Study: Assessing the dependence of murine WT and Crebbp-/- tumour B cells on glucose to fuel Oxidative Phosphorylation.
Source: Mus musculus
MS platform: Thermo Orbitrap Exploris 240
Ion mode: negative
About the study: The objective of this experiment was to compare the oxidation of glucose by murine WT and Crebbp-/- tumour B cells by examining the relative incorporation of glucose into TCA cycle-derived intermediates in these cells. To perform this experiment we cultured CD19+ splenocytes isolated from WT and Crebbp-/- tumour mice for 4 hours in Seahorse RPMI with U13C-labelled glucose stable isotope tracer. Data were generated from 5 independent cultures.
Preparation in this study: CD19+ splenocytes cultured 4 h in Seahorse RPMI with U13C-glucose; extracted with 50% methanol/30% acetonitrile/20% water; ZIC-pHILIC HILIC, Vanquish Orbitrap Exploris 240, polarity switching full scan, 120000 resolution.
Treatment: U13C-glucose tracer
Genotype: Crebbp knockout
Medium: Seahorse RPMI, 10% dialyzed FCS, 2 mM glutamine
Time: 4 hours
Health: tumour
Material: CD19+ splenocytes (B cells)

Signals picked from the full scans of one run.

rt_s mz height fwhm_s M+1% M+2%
72 861.553 5.9e5 8 57 18
72 758.498 5.4e5 9 46 -
72 784.514 4.1e5 8 48 -
72 392.761 2.8e5 8 45 -
72 404.761 1.8e5 8 63 -
72 402.745 1.4e5 5 - -
72 87.393 1.1e5 7 - -
72 98.171 1.1e5 7 - -
72 814.560 9.5e4 8 - -
72 95.281 8.7e4 7 - -
72 92.949 4.4e4 5 - -
73 473.283 3.4e5 12 - -
73 337.206 2.3e5 11 - -
73 732.482 1.7e5 10 - -
73 418.777 1.6e5 10 - -
73 794.573 1.3e5 5 - -
73 165.058 1.3e5 19 - -
73 307.166 1.1e5 9 - -
73 372.258 9.1e4 5 - -
74 772.529 7.4e5 20 - -
74 293.180 5.8e5 10 19 -
74 397.227 1.2e5 13 - -
74 84.724 8.9e4 13 - -
74 87.838 5.9e4 5 - -
74 337.311 5.4e4 5 - -
75 722.513 7.6e5 22 53 -
75 297.153 3.6e5 13 - -
75 395.244 3.0e5 11 35 -
75 768.548 2.8e5 23 - -
75 353.200 2.7e5 9 - -
75 587.385 2.7e5 11 75 -
75 644.599 1.4e5 15 - -
75 397.332 8.4e4 5 - -
76 435.958 6.6e5 7 - -
76 250.145 4.0e5 13 - -
76 309.174 3.8e5 9 - -
76 753.563 3.6e5 21 - -
76 681.297 3.3e5 13 45 -
76 299.259 2.9e5 12 - -
76 355.322 2.8e5 10 - -
76 362.237 2.7e5 9 - -
76 852.576 2.4e5 15 - -
76 77.477 2.2e5 10 - -
76 326.234 1.8e5 12 - -
76 684.262 1.6e5 12 - -
76 688.492 1.6e5 18 - -
76 381.232 1.4e5 14 - -
76 893.575 1.4e5 20 - -
76 309.280 1.3e5 13 - -
76 321.211 1.1e5 8 - -
76 736.492 9.2e4 12 - -
76 307.264 8.8e4 6 - -
76 77.589 8.7e4 7 - -
76 369.301 7.9e4 6 - -
77 73.030 5.7e5 24 - -
77 279.233 3.1e5 12 - -
77 253.217 2.8e5 27 - -
77 536.505 2.7e5 15 - -
77 712.294 1.7e5 9 - -
77 303.233 1.5e5 11 - -
77 673.481 1.4e5 19 - -
77 82.946 1.2e5 19 - -
77 312.255 9.4e4 5 - -
77 770.554 9.4e4 6 - -
77 864.540 8.2e4 6 - -
77 325.275 5.8e4 6 - -
78 740.525 6.6e5 21 49 -
78 115.030 4.3e5 10 - -
78 854.592 4.2e5 21 - -
78 816.539 3.8e5 17 - -
78 271.228 3.1e5 13 - -
78 313.079 2.8e5 14 - -
78 894.586 2.3e5 19 - -
78 655.148 1.3e5 13 - -
78 740.325 1.2e5 13 - -
78 509.288 1.2e5 6 - -
78 295.228 1.1e5 5 - -
78 425.258 9.9e4 9 - -
78 646.615 9.1e4 14 - -
78 618.583 7.1e4 7 - -
78 299.202 6.6e4 4 - -
79 251.096 7.0e5 6 - -
79 778.578 4.8e5 23 - -
79 777.564 2.7e5 24 - -
79 373.277 2.6e5 15 - -
79 892.571 2.5e5 16 - -
79 840.540 2.0e5 14 76 -
79 280.953 2.0e5 7 - -
79 269.212 1.9e5 11 - -
79 639.153 1.3e5 14 - -
79 879.595 1.3e5 19 - -
79 255.174 1.2e5 5 - -
79 787.512 1.1e5 15 - -
79 93.618 9.9e4 16 - -
80 297.244 5.3e5 14 21 -
80 795.556 5.0e5 21 - -
80 311.099 3.5e5 12 - -
80 712.578 2.4e5 16 - -
80 830.592 2.1e5 15 - -
80 297.280 1.9e5 16 - -
80 277.145 1.6e5 12 - -
80 90.951 1.5e5 20 - -
80 641.573 1.5e5 5 - -
80 168.989 1.4e5 8 - -
80 447.134 1.4e5 9 - -
80 71.067 1.3e5 8 - -
80 367.358 1.2e5 13 - -
80 283.200 1.2e5 16 - -
80 243.196 1.1e5 8 - -
80 704.578 1.1e5 10 - -
80 890.558 1.1e5 13 - -
80 698.513 1.1e5 21 - -
80 284.223 1.0e5 5 - -
81 241.217 7.4e5 19 19 -
81 199.170 7.0e5 9 - -
81 149.108 5.9e5 17 - -
81 223.028 5.7e5 21 - -
81 724.530 5.2e5 20 48 -
81 255.247 3.6e5 15 - -
81 256.227 2.8e5 6 - -
81 283.280 2.6e5 16 - -
81 873.598 2.6e5 18 - -
81 270.252 2.4e5 16 - -
81 339.327 2.2e5 16 - -
81 258.240 1.8e5 11 - -
81 537.508 1.8e5 13 - -
81 806.555 1.7e5 13 - -
81 429.374 1.7e5 16 - -
81 286.274 1.5e5 12 - -
81 853.580 1.5e5 23 - -
81 699.497 1.2e5 14 - -
81 384.312 1.1e5 16 - -
81 383.297 9.5e4 9 - -
81 327.233 9.2e4 9 - -
81 375.311 7.0e5 16 - -
81 716.524 5.5e5 22 48 -
81 804.576 3.3e5 17 44 -
81 769.550 3.2e5 15 - -
81 702.545 3.1e5 23 - -
81 824.584 2.6e5 21 - -
81 755.570 2.6e5 17 - -
81 728.560 2.5e5 16 44 -
81 855.595 2.4e5 20 66 -
81 613.541 2.0e5 9 - -
81 255.255 2.0e5 13 - -
81 431.338 1.8e5 8 - -
81 145.051 1.7e5 15 - -
81 293.176 1.6e5 12 - -
81 660.550 1.5e5 11 - -
81 671.143 1.3e5 10 - -
81 218.986 1.3e5 9 - -
81 91.287 1.1e5 16 - -
81 895.590 9.5e4 24 - -
81 896.601 9.2e4 24 - -
82 279.124 7.8e5 14 19 -
82 776.560 6.1e5 21 - -
82 867.559 4.9e5 18 - -
82 389.291 3.8e5 16 - -
82 741.606 3.6e5 15 47 -
82 417.322 3.2e5 13 - -
82 828.576 3.1e5 19 63 -
82 666.536 2.6e5 12 - -
82 284.257 2.2e5 17 - -
82 401.308 2.0e5 20 - -
82 796.559 1.9e5 17 - -
82 878.592 1.8e5 18 - -
82 400.307 1.6e5 16 - -
82 817.543 1.6e5 18 - -
82 849.603 1.5e5 21 - -
82 176.010 1.4e5 15 - -
82 808.598 1.4e5 22 - -
82 585.510 1.3e5 8 - -
82 113.024 1.2e5 13 - -
82 671.466 1.1e5 13 - -
82 313.239 9.4e4 9 - -
82 377.307 9.4e4 12 - -
82 85.172 9.0e4 15 - -
82 769.531 8.8e4 14 - -
83 687.578 7.0e5 11 52 14
83 70.816 6.8e5 16 - -
83 871.590 6.4e5 20 42 -
83 685.543 6.4e5 14 41 -
83 764.564 5.8e5 16 - -
83 312.299 4.4e5 16 - -
83 694.568 4.0e5 16 - -
83 403.306 3.7e5 11 35 -
83 401.291 3.4e5 8 - -
83 779.581 2.7e5 23 47 -
83 700.529 2.2e5 19 57 -
83 798.569 2.1e5 17 - -
83 373.260 2.1e5 12 - -
83 371.280 2.1e5 9 - -
83 91.175 1.9e5 20 - -
83 315.254 1.8e5 12 - -
83 684.547 1.8e5 10 - -
83 373.045 1.7e5 11 - -
83 418.317 1.6e5 16 - -
83 70.816 1.6e5 16 - -
83 226.929 1.5e5 16 - -
83 401.327 1.4e5 14 - -
